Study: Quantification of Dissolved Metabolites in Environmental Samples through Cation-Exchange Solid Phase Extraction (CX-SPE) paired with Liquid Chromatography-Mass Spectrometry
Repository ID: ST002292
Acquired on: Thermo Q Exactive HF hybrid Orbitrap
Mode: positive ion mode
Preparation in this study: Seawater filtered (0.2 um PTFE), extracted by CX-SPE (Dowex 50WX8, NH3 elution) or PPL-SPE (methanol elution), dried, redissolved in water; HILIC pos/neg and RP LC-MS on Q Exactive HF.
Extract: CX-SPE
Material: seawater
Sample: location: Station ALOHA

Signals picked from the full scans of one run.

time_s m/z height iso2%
524 397.580 1.7e4 -
525 152.057 1.1e5 -
525 106.053 4.8e4 -
525 154.057 3.8e4 -
525 200.112 3.5e4 -
525 123.081 2.3e4 -
525 156.051 2.2e4 -
525 141.114 2.2e4 -
525 154.086 2.1e4 -
525 326.160 1.8e4 -
525 156.102 1.8e4 -
526 174.039 4.1e4 -
526 298.177 2.0e4 -
526 211.867 1.9e4 -
526 294.134 1.8e4 -
526 176.140 1.8e4 -
527 113.035 6.9e4 -
527 180.102 3.8e4 -
527 173.071 2.8e4 -
527 315.301 2.0e4 -
527 188.129 1.9e4 -
527 532.721 1.8e4 -
527 250.941 1.7e4 -
528 105.045 7.8e4 -
528 317.171 2.7e4 -
528 140.107 2.0e4 -
529 189.020 2.5e4 -
529 252.025 2.2e4 -
529 136.971 2.0e4 -
529 226.211 1.6e4 -
529 333.169 1.0e5 -
529 224.100 2.3e4 -
530 179.085 6.6e4 -
530 68.050 2.3e4 -
530 227.175 2.1e4 -
530 212.324 1.7e4 -
530 411.261 1.6e4 -
531 147.048 1.0e5 -
531 113.035 8.8e4 -
531 165.058 6.8e4 -
531 173.092 5.4e4 -
532 166.050 1.7e4 -
532 614.250 1.6e4 -
533 105.045 9.0e4 -
533 606.141 7.6e4 -
533 256.107 5.8e4 -
533 106.053 5.5e4 -
533 525.653 4.6e4 -
533 584.159 3.0e4 -
533 135.044 1.9e4 -
533 120.056 1.9e4 -
534 183.965 1.2e5 -
534 395.053 9.5e4 -
534 505.221 2.6e4 -
534 554.632 2.2e4 -
534 97.065 2.1e4 -
534 463.136 2.1e4 -
534 91.042 2.0e4 -
534 222.113 1.9e4 -
534 163.087 1.7e4 -
535 420.108 4.2e4 -
535 133.064 3.1e4 -
535 466.991 2.3e4 -
535 449.089 2.3e4 -
535 185.129 2.2e4 -
535 84.081 2.1e4 -
535 149.060 2.1e4 -
535 217.089 1.9e4 -
535 218.150 1.8e4 -
535 678.997 1.8e4 -
535 151.050 1.7e4 -
535 179.118 1.7e4 -
536 146.081 9.3e4 -
536 166.086 5.9e4 -
536 526.156 2.2e4 -
536 167.093 2.0e4 -
537 236.082 6.0e4 -
537 278.903 2.6e4 -
537 232.137 2.5e4 -
537 102.067 2.4e4 -
537 354.336 2.3e4 -
537 131.163 2.1e4 -
537 450.342 1.8e4 -
537 153.102 1.8e4 -
537 198.149 1.8e4 -
537 185.165 1.8e4 -
538 136.022 7.1e4 -
538 294.952 2.2e4 -
538 188.129 1.9e4 -
538 496.221 1.9e4 -
538 220.133 1.9e4 -
538 139.098 1.7e4 -
539 105.045 9.0e4 -
539 140.034 5.3e4 -
539 237.076 2.9e4 -
539 350.612 2.6e4 -
539 108.081 2.1e4 -
539 101.108 2.0e4 -
539 272.152 1.9e4 -
539 157.134 1.9e4 -
